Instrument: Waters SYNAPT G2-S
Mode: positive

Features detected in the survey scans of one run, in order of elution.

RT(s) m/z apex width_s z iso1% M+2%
1260 258.965 2.4e2 2 - - -
1260 159.006 2.4e2 9 - - -
1261 119.084 3.6e2 2 - - -
1261 146.916 3.3e2 14 - - -
1263 420.960 4.0e2 5 - - -
1263 304.903 3.5e2 4 - - -
1263 702.527 2.3e2 4 - - -
1264 492.274 2.8e2 10 - - -
1264 418.941 2.6e2 1 - - -
1264 398.249 2.3e2 8 - - -
1265 329.310 2.9e2 6 - - -
1265 854.101 2.8e2 3 1 52 -
1265 240.230 2.2e2 5 - - -
1265 337.280 2.5e2 6 - - -
1265 295.220 2.5e2 1 - - -
1265 335.335 2.1e2 3 - - -
1266 456.935 3.0e2 7 - - -
1266 447.256 2.3e2 1 - - -
1266 214.949 2.6e2 1 - - -
1266 790.572 2.2e2 10 - - -
1266 866.182 2.9e2 2 - - -
1266 199.178 2.5e2 2 - - -
1266 343.223 2.9e2 4 - - -
1267 171.147 2.5e2 1 - - -
1267 279.090 2.4e2 2 - - -
1267 415.949 2.2e2 2 - - -
1267 420.964 4.2e2 4 - - -
1267 329.312 2.6e2 1 - - -
1267 325.353 2.4e2 5 - - -
1267 869.127 2.3e2 8 - - -
1267 309.321 2.2e2 2 - - -
1267 325.208 3.5e2 5 - - -
1267 139.121 3.2e2 1 - - -
1267 866.185 2.5e2 2 1 36 -
1267 415.355 2.1e2 8 - - -
1268 305.031 2.5e2 4 - - -
1268 159.013 2.4e2 5 - - -
1268 198.156 2.1e2 2 - - -
1268 316.980 3.5e2 4 - - -
1268 331.208 3.7e2 2 - - -
1268 335.335 2.0e2 5 - - -
1269 262.976 4.0e2 4 - - -
1269 420.961 3.7e2 3 - - -
1269 199.177 2.7e2 4 - - -
1269 513.302 2.3e2 9 - - -
1269 492.272 3.1e2 4 - - -
1270 330.248 2.8e2 8 - - -
1270 338.357 2.8e2 2 - - -
1270 181.168 2.9e2 8 - - -
1270 314.877 2.5e2 3 - - -
1271 306.223 2.3e2 4 - - -
1271 258.958 2.1e2 3 - - -
1271 291.136 2.1e2 3 - - -
1272 315.996 2.6e2 5 - - -
1272 398.250 2.4e2 4 - - -
1273 387.240 2.1e2 5 - - -
1273 854.112 4.1e2 10 - - -
1273 415.350 2.4e2 7 - - -
1273 290.884 3.1e2 3 - - -
1274 577.280 3.7e2 3 - - -
1274 331.204 2.1e2 2 - - -
1274 299.337 3.0e2 4 - - -
1274 279.089 2.3e2 3 - - -
1274 504.421 2.5e2 1 - - -
1275 420.967 3.4e2 4 - - -
1275 746.540 2.4e2 1 - - -
1275 503.317 2.2e2 2 - - -
1275 240.982 3.1e2 7 - - -
1275 325.352 2.2e2 8 - - -
1275 448.244 2.9e2 7 - - -
1277 536.245 3.3e2 5 - - -
1278 415.357 3.5e2 2 - - -
1278 746.550 3.2e2 13 - - -
1278 482.397 2.3e2 5 - - -
1278 369.237 2.3e2 2 - - -
1278 291.220 2.4e2 4 - - -
1278 337.280 3.2e2 6 - - -
1278 492.272 3.2e2 1 - - -
1278 198.184 2.7e2 5 - - -
1278 658.504 2.6e2 2 - - -
1278 304.901 2.2e2 4 - - -
1279 292.222 2.2e2 1 - - -
1279 456.927 2.1e2 2 - - -
1280 361.359 2.5e2 8 - - -
1280 504.420 2.2e2 5 - - -
1280 310.229 3.0e2 6 - - -
1281 198.181 3.3e2 8 - - -
1281 575.263 2.7e2 3 - - -
1281 420.967 4.1e2 3 - - -
1282 299.335 2.5e2 2 - - -
1282 106.085 3.2e2 4 - - -
1282 658.506 2.5e2 3 - - -
1282 162.987 2.5e2 4 - - -
1282 286.331 2.3e2 3 - - -
1282 198.158 2.2e2 4 - - -
1283 387.244 2.5e2 2 - - -
1283 514.286 2.5e2 3 - - -
1283 157.972 2.2e2 3 - - -
1283 309.322 2.2e2 3 - - -
1283 325.206 2.8e2 2 - - -
1284 570.445 3.3e2 3 - - -
1284 315.211 2.1e2 2 - - -
1285 257.964 3.8e2 5 - - -
1285 241.231 3.3e2 4 - - -
1285 387.242 2.8e2 7 - - -
1285 496.947 2.7e2 5 - - -
1285 526.419 2.6e2 2 - - -
1285 283.212 2.4e2 2 - - -
1285 702.514 3.4e2 2 - - -
1285 231.248 2.2e2 8 - - -
1285 482.394 2.1e2 2 - - -
1285 614.470 3.7e2 8 - - -
1286 124.023 3.1e2 2 - - -
1286 315.996 2.4e2 1 - - -
1286 291.238 2.2e2 2 - - -
1286 369.238 2.3e2 2 - - -
1286 790.571 3.5e2 2 - - -
1286 125.105 2.3e2 1 - - -
1287 343.223 2.4e2 5 - - -
1287 291.216 2.3e2 1 - - -
1288 351.898 3.0e2 1 - - -
1288 325.208 3.0e2 5 - - -
1288 448.249 2.8e2 5 - - -
1288 104.991 2.7e2 1 - - -
1288 330.249 2.6e2 5 - - -
1288 295.219 2.6e2 10 - - -
1288 446.257 2.5e2 2 - - -
1288 504.316 2.3e2 3 - - -
1288 175.130 3.4e2 5 - - -
1288 129.100 3.2e2 1 - - -
1288 420.964 3.3e2 6 - - -
1288 217.101 2.2e2 5 - - -
1288 103.074 3.3e2 6 - - -
1288 361.365 2.6e2 4 - - -
1288 415.358 2.5e2 1 - - -
1288 290.884 2.4e2 1 - - -
1288 200.021 2.2e2 2 - - -
1289 503.314 3.3e2 5 - - -
1289 867.179 2.2e2 4 - - -
1289 702.528 3.4e2 7 - - -
1289 325.352 2.6e2 18 - - -
1292 570.447 4.3e2 4 - - -
1292 415.353 3.3e2 7 - - -
1292 429.315 2.7e2 4 - - -
1292 505.263 2.3e2 7 - - -
1292 157.972 2.4e2 1 - - -
1292 482.396 3.2e2 6 - - -
1292 299.337 2.9e2 10 - - -
1292 491.275 2.6e2 4 - - -
1292 329.310 2.2e2 8 - - -
1293 257.963 3.6e2 6 - - -
1293 448.243 2.8e2 1 - - -
1293 526.418 2.4e2 5 1 56 -
1293 505.255 2.2e2 2 - - -
1293 306.219 2.6e2 3 - - -
1293 746.554 2.2e2 6 - - -
1294 290.883 3.0e2 5 - - -
1294 513.299 2.7e2 2 - - -
1295 129.101 3.0e2 4 - - -
1295 446.265 2.1e2 2 - - -
1295 866.178 3.9e2 4 - - -
1295 443.326 3.2e2 4 - - -
1295 852.165 2.1e2 13 - - -
1295 567.323 3.9e2 3 - - -
1295 868.113 2.1e2 4 - - -
1296 571.451 2.5e2 2 - - -
1296 615.474 3.7e2 2 - - -
1296 492.273 2.4e2 4 - - -
1296 594.190 2.0e2 1 - - -
1296 854.096 2.5e2 3 - - -
1296 171.110 2.5e2 3 - - -
1296 553.265 2.3e2 4 - - -
1296 465.382 2.2e2 2 - - -
1296 553.272 3.7e2 4 - - -
1296 142.033 2.7e2 4 - - -
1296 241.232 2.4e2 5 - - -
1296 239.145 2.2e2 10 - - -
1296 526.419 4.3e2 1 - - -
1296 330.248 3.5e2 6 - - -
1296 361.360 3.5e2 4 - - -
1296 420.960 2.7e2 3 - - -
1296 407.329 2.1e2 3 - - -
1297 866.189 3.0e2 2 - - -
1297 526.427 2.9e2 1 - - -
1297 124.023 2.7e2 1 - - -
1297 386.740 3.9e2 2 - - -
1297 323.077 2.2e2 3 - - -
1297 746.553 3.2e2 2 - - -
1297 533.169 3.0e2 2 - - -
1297 369.237 2.9e2 1 - - -
1297 295.221 2.8e2 2 - - -
1297 374.935 2.7e2 3 - - -
1297 349.324 2.0e2 4 - - -
1298 533.162 2.2e2 3 - - -
1298 424.354 3.1e2 5 - - -
1298 461.269 2.1e2 5 - - -
1298 338.354 3.1e2 2 - - -
1298 505.258 2.5e2 4 - - -
1298 880.166 2.1e2 2 - - -
1299 703.528 2.7e2 2 - - -
1299 448.246 2.3e2 4 - - -
1299 264.059 2.1e2 2 - - -
1299 438.373 3.2e2 4 - - -
1299 305.888 2.7e2 3 - - -
1299 374.930 3.7e2 2 - - -
1299 171.147 3.7e2 4 - - -
1299 518.205 3.7e2 1 - - -
1299 790.576 3.3e2 8 - - -
1299 239.144 2.5e2 3 - - -
1300 386.738 2.7e2 2 - - -
1300 141.002 2.5e2 1 - - -
1300 414.946 3.9e2 6 - - -
1300 139.121 2.3e2 11 - - -
1300 198.156 2.2e2 7 - - -
1300 343.221 3.7e2 2 - - -
1300 290.883 3.2e2 3 - - -
1300 527.424 2.4e2 7 - - -
1300 465.383 2.3e2 2 - - -
1300 446.263 2.2e2 3 - - -
1301 790.568 2.7e2 5 - - -
1301 335.337 2.7e2 6 - - -
1301 393.303 2.4e2 4 - - -
1301 615.477 4.1e2 4 - - -
1301 240.984 3.7e2 2 - - -
1301 504.314 2.8e2 8 - - -
1301 182.188 2.7e2 2 - - -
1301 171.111 2.2e2 3 - - -
1301 325.206 3.6e2 6 - - -
1301 854.116 2.5e2 3 - - -
1302 491.278 2.3e2 2 - - -
1302 195.120 2.1e2 4 - - -
1302 424.355 3.2e2 1 - - -
1303 415.352 2.6e2 4 - - -
1303 198.159 2.1e2 2 - - -
1303 429.312 2.4e2 6 - - -
1303 240.982 2.4e2 4 - - -
1305 447.239 3.9e2 4 - - -
1305 866.186 2.9e2 3 - - -
1305 868.118 3.1e2 3 - - -
1305 567.325 3.0e2 3 - - -
1305 747.550 2.4e2 5 - - -
1305 181.167 2.3e2 3 - - -
1306 768.102 3.2e2 3 - - -
1306 299.337 3.0e2 7 - - -
1306 371.322 2.8e2 2 - - -
1306 290.885 3.0e2 2 3 79 -
1306 415.353 3.0e2 12 - - -
1306 337.280 2.9e2 8 - - -
1306 330.248 2.8e2 7 - - -
1306 171.147 2.4e2 3 - - -
1306 703.534 2.2e2 3 - - -
1306 266.205 3.4e2 5 - - -
1306 295.221 2.5e2 4 - - -
1306 325.211 2.2e2 2 - - -
1306 286.333 2.1e2 6 - - -
1307 102.967 3.2e2 2 - - -
1307 343.224 2.4e2 2 - - -
1307 226.178 3.1e2 7 - - -
1307 371.326 3.2e2 1 - - -
1307 571.450 4.4e2 4 - - -
1307 325.354 3.0e2 3 - - -
1307 722.490 2.6e2 7 - - -
1307 195.120 2.5e2 3 - - -
1307 198.156 2.4e2 7 - - -
1307 852.161 2.1e2 5 - - -
1308 414.944 2.5e2 1 - - -
1308 325.350 2.4e2 4 - - -
1308 818.121 2.2e2 2 - - -
1308 241.232 2.1e2 1 - - -
1308 702.525 4.4e2 3 - - -
1308 180.976 4.0e2 6 - - -
1308 527.426 2.9e2 2 - - -
1308 487.352 2.3e2 7 - - -
1308 387.244 2.5e2 3 - - -
1308 270.310 2.2e2 7 - - -
1308 387.314 3.6e2 4 - - -
1308 438.371 3.4e2 2 - - -
1308 854.099 3.1e2 2 - - -
1308 854.124 2.8e2 2 - - -
1308 240.984 2.0e2 4 - - -
1309 139.121 2.4e2 8 - - -
1309 838.144 2.4e2 4 - - -
1310 818.128 3.2e2 2 - - -
1310 161.057 3.1e2 5 - - -
1310 149.057 3.7e2 3 - - -
1310 299.337 3.5e2 4 - - -
1310 257.964 2.3e2 7 - - -
1310 143.116 2.2e2 5 - - -
1311 361.358 3.1e2 4 - - -
1311 532.750 2.3e2 12 - - -
1311 361.361 2.9e2 3 - - -
1311 502.364 2.6e2 2 - - -
1311 337.100 2.2e2 4 - - -
1311 761.503 2.1e2 6 - - -
1311 904.028 2.8e2 2 - - -
1311 590.418 2.6e2 2 - - -
1311 338.356 2.5e2 6 - - -
1311 171.112 2.5e2 2 - - -
1311 818.111 2.4e2 2 - - -
1312 747.554 2.1e2 6 - - -
1313 770.122 3.9e2 2 - - -
1313 295.219 3.0e2 1 - - -
1313 302.283 2.6e2 4 - - -
1313 678.465 2.7e2 4 - - -
1313 818.127 2.1e2 7 - - -
1314 791.087 3.2e2 4 - - -
1314 866.171 2.7e2 3 - - -
1314 483.400 2.2e2 2 - - -
1314 434.266 3.5e2 2 - - -
1314 448.244 2.5e2 14 - - -
1314 703.527 3.4e2 5 - - -
1314 99.978 2.7e2 3 - - -
1314 428.031 2.6e2 4 - - -
1315 855.121 2.9e2 8 - - -
1316 661.380 3.2e2 4 - - -
1316 226.176 3.4e2 4 - - -
1316 271.270 2.2e2 9 - - -
1316 448.250 2.1e2 6 - - -
1316 295.221 3.4e2 3 - - -
1316 129.100 3.3e2 2 - - -
1316 274.176 3.1e2 2 - - -
1316 456.251 2.2e2 3 - - -
1316 678.467 2.2e2 8 - - -
1317 320.235 2.7e2 4 3 89 -
1317 239.147 2.5e2 4 - - -
1317 124.024 2.2e2 4 - - -
1317 659.501 3.2e2 15 - - -
1317 314.876 2.5e2 10 - - -
1317 397.288 2.1e2 8 - - -
1319 335.336 3.0e2 13 - - -
1319 337.280 2.7e2 3 - - -
1319 491.275 4.4e2 3 - - -
1319 904.020 3.0e2 5 - - -
1319 787.081 2.8e2 5 - - -
1319 159.998 2.4e2 9 - - -
1319 840.079 2.2e2 8 - - -
1319 849.066 3.6e2 13 - - -
1319 139.122 2.5e2 4 - - -
1320 546.388 3.6e2 8 - - -
1320 829.086 2.3e2 10 2 75 -
1320 782.078 4.1e2 3 - - -
1320 808.084 3.8e2 2 - - -
1320 330.250 3.6e2 5 - - -
1320 342.716 3.1e2 6 - - -
1320 808.048 2.3e2 5 - - -
1320 443.327 2.3e2 6 - - -
1320 315.210 2.3e2 7 - - -
1320 386.737 2.1e2 3 - - -
1320 852.169 2.1e2 2 - - -
1320 445.540 3.4e2 3 - - -
1320 761.500 2.5e2 1 - - -
1320 421.350 2.4e2 3 - - -
1321 325.210 2.9e2 2 - - -
1321 767.102 2.4e2 3 - - -
1321 421.229 2.3e2 6 - - -
1321 813.122 3.1e2 3 - - -
1321 816.103 3.9e2 3 - - -
1321 458.341 3.3e2 4 - - -
1321 891.085 2.5e2 3 1 41 -
1321 833.099 4.0e2 4 1 25 -
1321 828.037 3.6e2 11 - - -
1321 514.286 2.8e2 2 - - -
1322 308.703 3.1e2 7 - - -
1322 783.091 2.9e2 8 - - -
1322 833.108 4.1e2 2 - - -
1322 558.310 2.8e2 3 - - -
1322 337.280 2.8e2 6 - - -
1322 746.555 2.7e2 2 - - -
1322 371.320 2.3e2 4 - - -
1322 837.051 2.3e2 3 - - -
1322 295.220 2.2e2 2 - - -
1323 283.213 3.3e2 4 - - -
1323 161.058 2.0e2 5 - - -
1323 800.102 3.6e2 3 - - -
1323 838.147 3.3e2 4 - - -
1323 386.743 3.1e2 2 - - -
1323 829.589 2.4e2 3 - - -
1323 874.120 4.0e2 5 - - -
1323 771.119 3.1e2 2 - - -
1323 808.085 2.8e2 6 - - -
1323 559.314 2.5e2 2 - - -
1323 766.102 3.9e2 1 - - -
1323 854.102 3.6e2 2 - - -
1323 634.440 3.8e2 7 - - -
1323 331.209 3.7e2 3 - - -
1323 448.252 2.8e2 2 - - -
1323 909.191 2.6e2 3 - - -
1323 855.129 2.2e2 2 - - -
1324 492.273 2.7e2 9 - - -
1324 504.318 2.2e2 4 - - -
1324 875.117 2.5e2 3 - - -
1324 171.111 3.5e2 3 - - -
1324 800.113 3.3e2 7 - - -
1324 171.147 2.2e2 10 - - -
1324 799.103 3.5e2 3 - - -
1324 502.363 3.5e2 11 - - -
1324 628.487 2.0e2 2 - - -
1325 444.339 2.2e2 3 - - -
1325 502.370 3.0e2 6 - - -
1326 424.537 3.3e2 6 - - -
